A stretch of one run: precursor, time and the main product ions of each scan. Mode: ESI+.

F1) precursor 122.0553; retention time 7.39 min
above 50% of base peak: 107.075
15-50%: 106.064; 119.503

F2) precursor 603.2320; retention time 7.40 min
above 50% of base peak: 562.362; 539.372; 600.544; 318.853; 133.062; 517.422; 313.227; 194.993; 537.363; 601.559; 537.373; 487.420; 161.011; 193.196; 281.091; 364.276; 438.311; 601.428

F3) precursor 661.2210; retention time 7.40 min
above 50% of base peak: 184.891; 297.360; 301.211; 310.307; 372.286; 525.357; 523.429; 632.716; 149.001; 252.867; 208.165; 467.034; 217.106; 503.318; 357.140; 300.267; 500.023; 558.428

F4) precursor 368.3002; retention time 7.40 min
above 50% of base peak: 248.236; 149.127; 155.940; 129.986; 301.203; 324.317; 107.964; 186.027; 109.061; 282.270
15-50%: 337.155
below 15%: 165.838; 210.886; 217.805; 352.944

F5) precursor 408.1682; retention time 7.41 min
above 50% of base peak: 250.180
15-50%: 124.939; 192.138; 279.063; 178.127; 288.014; 242.287; 371.158; 222.177; 307.156; 193.136; 214.245; 406.252; 136.066; 221.169; 206.154
below 15%: 197.192

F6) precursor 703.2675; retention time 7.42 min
above 50% of base peak: 226.951; 670.954
15-50%: 158.965; 290.363; 184.886; 302.209; 701.427; 586.349; 367.124; 469.119; 593.402; 700.430; 305.203; 591.400; 561.754; 421.190; 401.285; 462.273

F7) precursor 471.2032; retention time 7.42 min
above 50% of base peak: 116.054; 172.116; 205.104; 434.072; 132.991; 400.811; 429.267
15-50%: 184.883; 365.026; 301.214; 351.211; 367.128; 201.822; 286.025; 391.285; 469.292; 187.793; 376.279

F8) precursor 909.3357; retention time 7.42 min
above 50% of base peak: 182.160; 298.092; 226.959; 294.881; 265.965; 749.929; 837.594; 538.396; 760.590; 603.407; 364.870; 391.195; 393.162; 265.134; 907.634; 395.347; 620.753; 720.279

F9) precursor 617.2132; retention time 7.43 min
above 50% of base peak: 577.357; 199.114; 615.448; 569.353; 397.304; 311.082; 571.385; 238.955; 279.233; 351.230; 411.113; 217.118; 343.134; 547.385; 294.878; 614.575; 615.592
15-50%: 302.801

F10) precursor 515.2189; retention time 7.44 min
above 50% of base peak: 143.016; 355.310
15-50%: 377.178; 144.014; 119.018; 427.392; 103.989; 477.196; 471.280; 270.243; 381.306; 469.342; 472.495; 240.888; 184.883; 244.161; 161.029; 513.432

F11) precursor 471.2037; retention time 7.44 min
above 50% of base peak: 191.141; 355.217; 304.104; 265.958; 159.000; 107.962; 129.983; 172.117; 128.147; 190.967; 111.078; 184.883; 116.057; 362.342; 174.104; 378.327; 441.885; 170.091

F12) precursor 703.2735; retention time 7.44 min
above 50% of base peak: 591.398; 226.956
15-50%: 288.940; 701.087; 535.335; 543.433; 454.220; 646.380; 690.341; 301.223; 700.961; 402.845; 283.254; 516.824; 621.531; 158.012; 228.143; 371.177

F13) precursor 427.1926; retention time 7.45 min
above 50% of base peak: 311.299; 243.077; 312.304; 324.306; 137.089; 149.042
15-50%: 425.444; 180.977; 226.097; 158.128; 198.906; 311.682

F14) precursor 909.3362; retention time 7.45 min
above 50% of base peak: 221.930; 301.206; 430.930; 571.370; 687.432; 382.310; 508.151; 563.250; 736.089; 495.853; 498.898; 537.395; 245.220; 158.957; 380.176; 896.672; 362.921; 385.163

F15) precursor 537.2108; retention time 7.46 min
above 50% of base peak: 503.308; 162.114; 198.076; 500.325; 200.109; 284.804; 419.903; 425.218; 127.893; 184.897; 519.288; 137.099; 348.136; 471.358; 385.234
15-50%: 271.261; 417.732; 285.819

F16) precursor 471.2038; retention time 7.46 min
above 50% of base peak: 115.033; 287.035; 446.036; 181.924; 116.046; 319.112; 229.160; 450.380; 173.118; 205.985; 318.206; 357.068; 229.070
15-50%: 142.970; 117.089; 372.097; 260.905; 172.118

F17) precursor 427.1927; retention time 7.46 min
above 50% of base peak: 140.069; 311.296; 353.272; 378.656; 111.046; 249.128; 359.136; 389.307; 333.252; 260.777; 181.159
15-50%: 114.998; 393.461; 375.240; 422.820

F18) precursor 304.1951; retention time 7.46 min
above 50% of base peak: 212.236; 260.141; 114.134
15-50%: 232.122; 181.111; 198.864; 215.043

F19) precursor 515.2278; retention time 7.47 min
above 50% of base peak: 158.990; 209.825; 120.032; 268.854; 269.246; 223.005; 115.018; 513.608; 186.899; 287.032; 116.053; 489.870; 130.160; 142.937; 310.096; 469.092
15-50%: 513.391; 262.890

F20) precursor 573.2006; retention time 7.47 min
above 50% of base peak: 542.964; 540.342; 250.187; 262.122; 165.070; 571.425; 571.332; 527.395; 360.767; 305.254; 487.349
15-50%: 386.766; 571.498; 371.161; 571.365; 220.781
below 15%: 429.847; 515.904

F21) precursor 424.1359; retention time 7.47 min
above 50% of base peak: 126.983; 290.715; 177.116; 239.962; 357.196; 287.129
15-50%: 184.891; 422.182; 416.163

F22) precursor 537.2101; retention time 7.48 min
above 50% of base peak: 143.091; 504.295; 533.429; 164.985; 200.864; 479.263; 268.855; 107.966; 144.945
15-50%: 320.952; 509.268; 267.030; 418.888; 534.478; 329.169; 184.886; 532.276; 336.150

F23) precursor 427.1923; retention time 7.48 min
above 50% of base peak: 184.883; 218.136; 135.044; 235.134; 124.037; 351.013; 397.688; 311.296; 309.287; 298.700; 406.263
15-50%: 313.015; 419.825; 182.189; 423.905
below 15%: 290.013

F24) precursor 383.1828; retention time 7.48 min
above 50% of base peak: 345.205; 225.141; 340.077; 282.273
15-50%: 186.019; 251.884; 132.993; 171.066

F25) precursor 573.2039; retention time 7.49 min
above 50% of base peak: 177.113; 184.886; 571.384; 390.962; 173.081; 221.166; 531.868; 371.172; 527.397; 243.952; 133.973; 372.178; 571.303; 147.119; 241.045; 528.381
15-50%: 339.288; 570.347

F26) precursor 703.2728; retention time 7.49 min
above 50% of base peak: 158.962; 342.861; 159.965; 398.848; 479.259; 645.378; 634.438; 293.958; 362.937
15-50%: 670.936; 670.964; 700.575; 290.902; 377.290; 430.140; 592.380; 670.417; 242.838

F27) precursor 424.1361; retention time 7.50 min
above 50% of base peak: 137.131; 105.971
15-50%: 383.259

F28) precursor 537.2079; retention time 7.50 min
above 50% of base peak: 481.255; 197.980; 415.184; 535.322; 132.986; 129.990; 505.063; 116.046; 135.004; 308.048; 369.203; 502.276; 184.891; 265.983; 346.792; 284.333; 360.305; 229.178

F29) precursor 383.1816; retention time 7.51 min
above 50% of base peak: 147.114; 255.828; 212.128; 140.999; 184.880; 296.104; 225.167; 302.793; 306.116; 379.167; 297.136
15-50%: 349.172; 220.157
below 15%: 227.974

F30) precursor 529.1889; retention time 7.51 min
above 50% of base peak: 495.266; 162.999; 184.891; 259.137; 394.776; 255.163; 526.240; 362.299; 326.970; 526.354; 186.896; 285.270; 319.356; 437.164
15-50%: 421.482; 278.945; 342.267; 115.022

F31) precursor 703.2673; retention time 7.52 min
above 50% of base peak: 533.074; 701.429; 661.431; 357.150; 700.590; 699.837; 686.537; 226.944; 394.859; 634.467; 701.470; 452.925; 339.280; 372.158; 138.126; 362.920; 591.361; 184.888

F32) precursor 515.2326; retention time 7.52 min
above 50% of base peak: 241.215; 158.963; 431.320; 513.390; 279.115; 202.886; 513.494; 112.977; 175.944; 300.101; 481.513; 143.015; 281.017; 513.345; 115.019; 172.111; 227.184; 107.974

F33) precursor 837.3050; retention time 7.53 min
above 50% of base peak: 380.191; 240.826; 226.953; 430.916; 543.186; 281.051; 835.294; 129.992; 285.025; 346.778; 210.078; 172.124; 156.039; 465.220; 343.856; 576.953; 481.199; 601.670

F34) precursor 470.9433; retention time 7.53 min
above 50% of base peak: 172.109
15-50%: 116.053; 142.941; 283.096; 373.215; 236.794; 168.082; 219.101; 184.978; 396.692; 385.280; 182.101; 329.209; 343.181; 184.888; 283.120
below 15%: 449.651

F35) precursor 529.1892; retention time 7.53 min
above 50% of base peak: 121.067; 496.329; 111.115; 482.400; 487.326; 292.863; 447.251; 249.127; 184.891; 284.830; 342.256; 259.162
15-50%: 458.406; 325.805; 509.349

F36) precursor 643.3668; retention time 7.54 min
above 50% of base peak: 283.255; 121.012; 153.998; 391.301; 153.002; 123.010; 606.405
15-50%: 172.006; 641.707; 137.008; 425.135; 640.386; 641.419; 175.053; 138.004; 280.260; 313.282; 443.156

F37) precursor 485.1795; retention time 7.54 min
above 50% of base peak: 189.101; 337.081; 318.070; 408.167; 184.894; 483.262; 439.331; 360.396; 300.808; 442.231; 303.084; 479.476
15-50%: 372.834; 482.247; 401.304
below 15%: 123.904; 322.165

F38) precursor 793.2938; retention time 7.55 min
above 50% of base peak: 184.113; 361.334; 419.984; 669.788; 757.445; 354.856; 586.579; 197.972; 499.809; 769.141; 226.948; 758.920; 577.341; 296.866; 302.800; 635.325; 690.147; 758.437

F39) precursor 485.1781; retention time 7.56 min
above 50% of base peak: 105.053; 398.820; 441.144; 174.022; 261.047; 188.046
15-50%: 373.150
below 15%: 193.846

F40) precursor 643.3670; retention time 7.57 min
above 50% of base peak: 137.008; 121.014; 311.290
15-50%: 371.161; 283.259; 171.016; 407.303; 184.894; 331.227; 391.309; 147.044; 315.308; 641.652; 153.003; 537.385; 218.919; 138.986; 394.306

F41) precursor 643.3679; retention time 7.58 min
above 50% of base peak: 121.015; 255.229; 391.312; 153.007; 439.136
15-50%: 537.408; 137.013; 126.877; 271.950; 294.129; 619.052; 138.011; 284.264; 587.418; 122.022; 236.907; 228.161; 100.089

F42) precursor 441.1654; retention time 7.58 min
above 50% of base peak: 230.279; 311.296; 218.981; 297.120; 438.327; 129.990; 215.975; 305.153; 439.490; 318.710; 341.234; 184.880; 218.960
15-50%: 420.470
below 15%: 250.294

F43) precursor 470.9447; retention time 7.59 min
above 50% of base peak: 172.116; 357.248; 469.298; 327.140
15-50%: 150.936; 174.969; 184.889; 118.047; 342.275; 267.000; 359.226; 469.359; 291.241; 133.978; 185.888; 468.730; 315.184; 450.236

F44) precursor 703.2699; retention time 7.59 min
above 50% of base peak: 217.276; 280.164; 226.951; 671.375; 479.244; 593.953; 207.060; 461.251; 699.996; 642.413; 343.137; 498.395; 647.372; 323.213; 500.667; 593.371; 593.405; 264.166

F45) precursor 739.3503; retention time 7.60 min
above 50% of base peak: 381.299
15-50%: 382.298
below 15%: 737.505; 226.954; 383.300; 381.466; 736.467; 135.040; 174.012; 670.376; 698.460; 251.228; 736.640; 381.182; 149.047; 385.157; 138.960; 108.005

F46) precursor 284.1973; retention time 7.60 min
above 50% of base peak: 249.131; 102.088; 240.274; 236.121; 125.099; 155.146; 249.062; 200.199; 265.251; 228.233; 152.078; 267.105; 277.164
15-50%: 235.275
below 15%: 258.305

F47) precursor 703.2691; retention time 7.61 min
above 50% of base peak: 591.386; 226.951; 158.965
15-50%: 587.327; 593.367; 700.476; 148.925; 375.218; 371.158; 592.393; 507.721; 523.101; 699.513; 173.081; 670.351; 129.988; 701.462; 344.067

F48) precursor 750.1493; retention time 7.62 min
above 50% of base peak: 709.379; 711.376; 710.381
15-50%: 712.381; 693.348; 695.351; 694.339
below 15%: 655.321; 696.347; 631.425; 523.222; 331.143; 713.377; 709.462; 632.428; 669.789; 387.259; 653.312

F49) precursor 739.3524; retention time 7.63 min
above 50% of base peak: 381.298
15-50%: 382.294; 737.500; 381.092
below 15%: 311.292; 735.516; 171.011; 398.809; 136.117; 301.227; 329.242; 334.001; 242.928; 226.942; 429.212; 386.242; 355.348; 377.287

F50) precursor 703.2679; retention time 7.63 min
above 50% of base peak: 202.124; 147.116; 294.730; 359.234; 258.971; 599.418; 700.790; 344.130; 475.368; 686.263; 699.460; 193.080; 412.756; 545.369; 668.949; 226.121; 632.174; 700.489

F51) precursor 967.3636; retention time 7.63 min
above 50% of base peak: 347.201; 425.078; 153.004; 439.169; 524.823; 282.167; 525.188; 186.899; 325.159; 158.970; 285.076; 135.002; 461.788; 965.656; 248.880; 301.693; 430.900; 252.883

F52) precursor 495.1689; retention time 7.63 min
above 50% of base peak: 326.852; 157.016; 331.206; 493.224; 298.814; 493.314; 302.288; 492.305; 299.092; 346.790; 162.944; 457.304; 241.045; 359.143; 255.227; 352.114
15-50%: 492.375
below 15%: 215.852

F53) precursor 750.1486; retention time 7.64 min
above 50% of base peak: 709.379; 710.379; 711.380
15-50%: 693.352; 712.376; 695.351
below 15%: 694.351; 631.427; 387.217; 713.382; 653.315; 696.358; 315.056; 711.295; 637.280; 654.327; 487.194; 747.548

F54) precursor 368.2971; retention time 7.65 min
above 50% of base peak: 353.265; 283.268; 291.238; 240.267; 310.149; 116.897; 205.774; 331.151; 152.933; 366.681

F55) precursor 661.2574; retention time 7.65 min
above 50% of base peak: 184.891; 381.376; 337.030; 107.966; 116.055; 216.942; 252.874; 262.890; 394.302; 625.333; 637.390; 259.166; 281.178; 658.622; 271.068; 436.987; 175.958; 551.377

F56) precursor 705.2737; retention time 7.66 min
above 50% of base peak: 703.508
15-50%: 226.949; 335.238; 340.274; 637.148; 620.911; 461.160; 474.812; 212.967; 591.201; 592.381; 284.817; 449.300; 670.850; 345.841; 362.936; 383.891; 397.189

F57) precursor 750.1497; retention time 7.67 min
above 50% of base peak: 709.382; 711.376
15-50%: 710.383; 693.348; 712.381; 694.350; 695.343
below 15%: 696.358; 653.312; 713.375; 523.221; 387.204; 487.180; 333.054; 521.220; 631.445; 147.115; 507.196

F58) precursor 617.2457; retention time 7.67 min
above 50% of base peak: 462.139; 107.968; 178.898; 218.981; 544.472; 133.083; 282.300; 340.367; 327.082; 614.219; 584.369; 312.825; 573.236; 391.300; 615.413; 294.119; 371.180; 381.290

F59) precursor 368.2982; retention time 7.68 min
above 50% of base peak: 200.233; 223.849; 128.143
15-50%: 324.338; 325.138

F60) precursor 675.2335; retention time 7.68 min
above 50% of base peak: 270.983; 158.967; 252.133; 320.860; 117.089; 122.011; 333.045; 662.899; 673.538; 265.960; 306.733; 325.820; 533.351; 284.267; 285.261; 393.196; 539.394; 253.884

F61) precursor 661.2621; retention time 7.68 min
above 50% of base peak: 184.889; 515.346; 486.071; 126.900; 385.163; 320.864; 495.270; 659.403; 243.937; 400.408; 628.917; 337.260; 147.996; 429.290; 657.861; 277.824; 301.144; 103.005

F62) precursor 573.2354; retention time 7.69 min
above 50% of base peak: 184.881; 556.228; 491.293; 541.832; 521.113; 570.359
15-50%: 181.189; 290.698; 371.141; 284.810; 254.966; 227.206; 565.301; 283.260; 569.848; 278.135; 569.316; 231.004

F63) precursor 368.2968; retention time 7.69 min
above 50% of base peak: 283.257; 235.775; 366.410; 202.169
15-50%: 325.773

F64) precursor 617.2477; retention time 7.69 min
above 50% of base peak: 245.098; 294.935; 182.891; 240.971; 316.939; 134.995; 158.965; 386.015; 395.251; 128.955; 615.457; 129.985; 481.247; 615.421; 188.240; 501.398; 289.153; 167.016

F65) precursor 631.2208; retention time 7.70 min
above 50% of base peak: 628.431; 600.012
15-50%: 162.056; 221.044; 620.716; 550.656; 226.944; 184.888; 357.139; 499.751; 629.374; 629.429; 396.027; 284.820; 627.947; 421.286; 585.456; 273.028

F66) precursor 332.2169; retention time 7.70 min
above 50% of base peak: 240.268
15-50%: 317.070; 148.171; 306.217; 316.192
below 15%: 220.843

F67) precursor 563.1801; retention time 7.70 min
above 50% of base peak: 561.398
15-50%: 144.071; 357.158; 286.027; 469.255; 127.115; 349.184; 226.944; 366.379; 481.287; 292.227; 560.409; 312.719; 345.234; 511.363; 527.397; 360.861; 561.125

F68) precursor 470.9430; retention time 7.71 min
above 50% of base peak: 172.114; 116.056
15-50%: 213.104; 270.032; 190.808; 118.053; 135.044; 173.110; 134.003; 168.979; 204.090; 223.123; 465.388; 352.087; 251.044; 182.047; 468.463; 129.986

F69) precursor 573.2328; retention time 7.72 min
above 50% of base peak: 115.050; 571.398; 359.657; 372.166; 547.225; 297.230; 300.191; 540.342; 302.818; 226.873; 286.846; 517.390; 223.150; 128.951; 251.032; 228.967; 344.784; 345.357

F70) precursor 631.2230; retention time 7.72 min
above 50% of base peak: 226.958; 629.440; 302.825; 308.322; 269.867; 566.125; 161.054; 628.392; 184.886; 186.883; 369.208; 515.201; 515.517; 598.906; 291.894; 333.270; 597.879; 628.437

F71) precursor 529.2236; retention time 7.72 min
above 50% of base peak: 277.327; 154.121; 247.127; 375.445; 184.880; 283.264; 445.742; 175.051; 265.932; 183.126; 429.876; 338.962; 482.393; 527.366; 342.257; 503.170; 244.842; 508.097

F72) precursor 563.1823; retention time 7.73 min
above 50% of base peak: 561.390
15-50%: 173.079; 437.403; 192.911; 181.082; 542.640; 252.881; 133.980; 230.984; 186.848; 226.956; 283.281; 539.339; 521.445; 190.006; 225.114; 343.207; 266.900

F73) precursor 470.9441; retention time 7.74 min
above 50% of base peak: 172.115; 116.054
below 15%: 117.055; 173.116; 174.101; 128.143; 157.955; 168.904; 170.096; 184.986; 251.985; 162.038; 121.910; 127.131; 172.077; 164.011; 182.087; 257.985

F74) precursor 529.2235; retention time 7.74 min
above 50% of base peak: 526.367; 387.287; 469.242; 161.107; 283.265; 520.000; 254.150; 181.108; 346.797; 527.561; 342.270; 430.215; 173.999; 311.295; 445.199; 487.296; 526.319; 199.153

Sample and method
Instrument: maXis
Material: ELEGANTISSINE
Extract: methanol
Method: Bruker maXis qTOF, C18, positive ESI, data-dependent MS/MS
Run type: standard
Study: Pretwick Phytochemical Library (NIH)
Repository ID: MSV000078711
